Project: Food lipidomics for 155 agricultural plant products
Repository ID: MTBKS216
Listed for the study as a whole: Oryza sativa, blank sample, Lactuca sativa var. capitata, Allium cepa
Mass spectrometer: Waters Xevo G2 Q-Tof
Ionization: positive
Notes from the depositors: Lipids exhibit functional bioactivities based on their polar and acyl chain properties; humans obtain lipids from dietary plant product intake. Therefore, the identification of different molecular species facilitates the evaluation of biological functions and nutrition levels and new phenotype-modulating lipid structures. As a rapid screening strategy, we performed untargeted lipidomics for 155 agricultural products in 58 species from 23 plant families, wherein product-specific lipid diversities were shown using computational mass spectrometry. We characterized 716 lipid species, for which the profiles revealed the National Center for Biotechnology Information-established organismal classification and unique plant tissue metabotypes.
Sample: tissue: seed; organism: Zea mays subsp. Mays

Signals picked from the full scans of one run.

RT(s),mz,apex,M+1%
95,183.1350,6.3e2,-
96,255.1592,1.3e3,-
96,262.1594,9.4e2,-
96,223.1356,9.3e2,-
96,109.0673,5.6e2,-
96,267.1564,1.1e3,-
96,343.2984,1.0e3,-
96,213.1486,8.1e2,-
96,197.1567,6.4e2,-
96,293.1745,6.2e2,-
96,169.1214,5.7e2,-
97,280.1688,8.0e2,-
97,319.3023,6.1e2,-
97,299.2789,5.7e2,-
97,280.1613,8.7e2,-
98,500.2739,1.2e3,-
98,255.1231,1.1e3,-
98,181.1193,7.3e2,-
98,860.5774,7.1e2,-
98,239.1191,6.4e2,-
98,181.0844,5.7e2,-
99,304.2970,1.4e3,-
99,188.9607,1.2e3,-
99,267.1485,8.0e2,-
99,115.0763,7.4e2,-
99,151.0975,7.0e2,-
99,211.0911,6.9e2,-
99,228.1308,5.9e2,-
99,558.2994,1.3e3,-
99,255.1884,1.1e3,-
99,285.1688,8.6e2,-
99,302.1924,7.3e2,-
99,304.1745,7.2e2,-
99,275.2613,6.9e2,-
100,274.1673,7.3e2,-
100,253.1795,6.9e2,-
100,245.1497,6.2e2,-
100,257.1376,5.6e2,-
101,201.1130,1.2e3,-
101,139.0771,7.7e2,-
102,279.1996,6.4e2,-
102,187.0954,6.3e2,-
103,213.1127,1.8e3,-
103,538.3502,1.3e3,-
103,319.2831,8.5e2,-
103,251.1291,8.5e2,-
104,500.2789,1.7e3,-
104,197.1202,6.8e2,-
104,830.5524,6.5e2,-
104,199.1724,6.5e2,-
104,267.1204,6.2e2,-
104,304.1804,7.7e2,-
104,139.1147,5.7e2,-
105,194.1191,8.3e2,-
105,340.3940,8.0e2,-
105,244.1488,7.7e2,-
105,134.1179,5.5e2,-
106,119.0917,1.0e3,-
106,262.1660,9.0e2,-
106,129.1035,7.6e2,-
106,157.0903,7.3e2,-
106,246.1736,8.2e2,-
106,280.1655,7.9e2,-
106,403.2284,6.5e2,-
106,221.1534,6.0e2,-
106,271.1854,7.0e2,-
106,143.0713,5.6e2,-
107,239.1296,1.0e3,-
107,269.1369,9.6e2,-
107,245.1394,9.3e2,-
107,305.2550,7.3e2,-
107,223.1346,6.6e2,-
107,165.0915,6.1e2,-
107,288.1822,1.2e3,-
107,185.0833,8.4e2,-
107,283.1946,7.9e2,-
107,229.1121,7.7e2,-
107,234.1372,7.1e2,-
107,218.1417,6.3e2,-
107,293.1707,6.3e2,-
107,201.1099,6.1e2,-
107,217.1064,5.6e2,-
107,205.0876,1.6e3,-
107,260.1511,1.3e3,-
107,171.1507,1.2e3,-
107,199.1676,1.1e3,-
107,209.1187,8.8e2,-
107,309.1634,7.8e2,-
107,257.1433,5.6e2,-
107,279.2337,2.0e3,-
107,119.0887,8.9e2,-
107,295.2234,7.3e2,-
107,276.1426,5.9e2,-
107,187.0982,5.5e2,-
108,211.0953,1.2e3,-
108,227.1648,9.4e2,-
108,187.1024,6.2e2,-
108,227.1967,7.8e2,-
108,271.2262,6.9e2,-
108,302.1945,6.8e2,-
108,314.2692,6.0e2,-
108,391.2853,5.8e2,-
108,253.1433,1.1e3,-
108,280.1578,6.4e2,-
109,211.1337,2.1e3,-
109,311.2941,2.1e3,-
109,830.5538,1.9e3,53
109,257.1367,6.4e2,-
109,121.1229,5.9e2,-
109,297.1677,5.7e2,-
110,225.1118,9.8e2,-
110,394.3463,7.2e2,-
110,213.1528,7.2e2,-
110,246.1705,1.1e3,-
110,547.3563,8.8e2,-
110,555.2921,8.0e2,-
111,545.3506,1.9e3,-
111,179.1075,9.7e2,-
111,195.1010,8.2e2,-
112,672.4159,1.8e3,-
112,228.2307,1.7e3,-
112,235.1650,7.9e2,-
112,243.1259,7.5e2,-
112,129.1006,7.3e2,-
112,318.1913,6.8e2,-
112,283.1576,6.1e2,-
112,101.0607,6.8e2,-
112,678.3705,6.7e2,-
114,171.1016,1.1e3,-
114,209.1163,1.1e3,-
114,185.1169,9.9e2,-
114,585.2280,8.4e2,-
114,272.1480,6.3e2,-
114,703.3816,2.1e3,-
114,719.3613,8.5e2,-
114,699.4405,7.3e2,-
115,522.2887,1.4e3,-
115,245.1386,8.7e2,-
115,291.1929,8.3e2,-
115,269.1402,8.0e2,-
115,203.0901,7.6e2,-
116,232.1550,7.7e2,-
116,614.4778,5.9e2,-
116,225.1194,5.9e2,-
117,167.1061,1.3e3,-
117,201.1235,5.9e2,-
118,213.1127,1.6e3,-
118,353.2660,1.2e3,-
118,201.1130,1.1e3,-
118,111.0819,5.9e2,-
118,698.4597,5.8e2,-
119,255.1574,1.2e3,-
119,239.1260,1.2e3,-
119,187.0981,9.3e2,-
119,319.2854,8.1e2,-
119,225.1497,6.9e2,-
119,256.1595,6.6e2,-
120,460.3262,9.4e2,-
120,199.0936,6.8e2,-
120,302.2019,7.8e2,-
120,269.1779,6.0e2,-
120,228.1303,5.8e2,-
121,288.1772,1.0e3,-
121,234.1292,9.5e2,-
121,139.0750,7.7e2,-
121,253.1418,7.5e2,-
121,279.2287,6.0e2,-
121,370.2930,1.2e3,-
121,274.1646,1.2e3,-
121,123.1186,7.1e2,-
121,526.4316,6.3e2,-
122,275.2573,1.6e3,-
122,603.3308,1.2e3,-
122,245.1436,7.4e2,-
122,241.1434,7.0e2,-
122,267.1186,7.2e2,-
123,193.1434,9.7e2,-
123,598.3879,7.7e2,-
124,271.1541,9.4e2,-
124,295.2356,8.8e2,-
124,251.1278,7.8e2,-
124,127.1130,7.7e2,-
124,223.1364,6.4e2,-
125,698.5222,8.8e2,-
125,270.2465,8.3e2,-
125,674.4540,6.6e2,-
125,195.0965,6.2e2,-
125,255.1236,6.0e2,-
125,213.1537,5.8e2,-
125,288.1810,1.1e3,-
125,171.1470,9.4e2,-
125,211.0978,9.2e2,-
125,244.1547,9.2e2,-
125,151.1030,7.9e2,-
125,703.4757,6.3e2,-
125,281.2475,2.1e3,-
125,299.2564,1.9e3,-
125,253.1440,1.4e3,-
125,167.1100,8.1e2,-
125,239.1321,7.9e2,-
